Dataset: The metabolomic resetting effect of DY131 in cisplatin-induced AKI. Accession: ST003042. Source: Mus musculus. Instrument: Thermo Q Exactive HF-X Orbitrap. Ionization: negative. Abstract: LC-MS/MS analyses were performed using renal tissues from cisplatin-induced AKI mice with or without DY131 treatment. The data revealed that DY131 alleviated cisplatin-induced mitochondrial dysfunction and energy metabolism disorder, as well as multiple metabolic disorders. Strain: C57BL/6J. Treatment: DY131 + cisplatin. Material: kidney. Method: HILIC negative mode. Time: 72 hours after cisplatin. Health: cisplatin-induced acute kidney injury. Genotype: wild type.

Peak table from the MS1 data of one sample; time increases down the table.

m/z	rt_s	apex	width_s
122.023	333	9.8e4	17
86.024	333	3.2e4	10
214.048	334	1.6e5	5
202.938	335	2.2e5	7
112.998	335	9.9e4	39
204.936	335	9.1e4	6
132.945	336	1.0e5	7
508.886	336	9.8e4	5
146.024	336	5.5e4	36
882.764	336	2.3e5	5
786.786	336	2.2e5	5
604.866	336	1.7e5	5
884.764	336	1.6e5	4
143.969	336	1.6e5	5
982.738	336	1.4e5	4
980.739	336	1.3e5	5
410.909	336	1.1e5	5
312.932	336	1.1e5	5
590.830	337	1.3e5	5
314.980	337	6.8e4	9
137.995	339	1.2e5	8
392.879	339	1.0e5	10
294.902	339	9.0e4	10
126.030	339	4.8e4	30
109.051	340	1.3e5	6
179.037	340	1.1e5	5
165.052	341	5.7e4	7
242.043	341	5.4e4	4
154.036	341	5.1e4	7
123.030	341	3.7e4	6
131.993	341	3.5e4	12
74.024	341	1.6e4	26
253.092	342	7.4e4	3
105.018	342	7.3e4	15
199.968	342	4.0e4	10
282.251	342	3.5e4	28
125.034	342	3.2e4	6
229.082	342	2.8e4	6
394.878	342	1.9e4	7
448.846	342	1.7e4	6
194.081	342	1.5e4	16
123.901	343	1.7e5	29
189.087	343	5.9e4	3
127.014	343	4.9e4	29
218.006	343	4.2e4	29
253.217	344	2.8e4	25
236.860	344	2.5e4	10
172.957	345	5.1e4	5
132.867	345	2.9e4	6
159.964	345	2.7e4	12
350.869	345	2.0e4	9
334.838	345	1.7e4	8
219.974	345	1.6e4	7
183.973	345	1.6e4	8
127.896	346	3.2e4	8
118.040	346	2.5e4	28
103.955	346	1.4e4	5
173.944	346	1.1e4	8
211.081	347	2.4e4	5
162.939	348	5.6e4	10
79.956	348	3.3e4	19
252.892	348	2.3e4	10
143.070	349	5.1e4	25
169.086	349	1.7e4	5
145.049	350	2.6e4	18
278.929	350	1.5e4	12
306.171	350	9.0e3	8
179.055	350	9.6e4	15
157.122	350	5.7e4	8
186.113	350	1.7e4	15
93.033	350	1.4e4	9
187.097	351	1.0e5	6
255.110	351	3.9e4	5
233.154	351	2.1e4	27
167.020	352	1.2e5	4
419.064	352	2.4e4	6
235.181	352	1.2e4	14
243.091	353	3.8e4	5
184.018	354	3.1e4	4
272.161	354	1.7e4	7
170.081	354	8.1e3	12
174.991	355	6.1e4	29
203.022	355	2.1e4	18
428.071	355	1.5e4	5
236.918	355	1.3e4	13
205.082	356	6.6e4	3
132.867	356	1.6e4	14
169.061	356	1.6e4	15
236.105	356	9.8e3	16
193.008	356	9.7e3	6
191.055	357	9.8e4	6
125.899	357	7.6e4	28
297.243	357	2.9e4	29
345.024	357	1.0e4	5
306.171	357	8.9e3	10
165.040	358	3.4e4	18
185.081	358	2.6e4	11
183.102	358	9.4e3	6
360.932	358	7.4e3	10
163.024	359	1.5e5	10
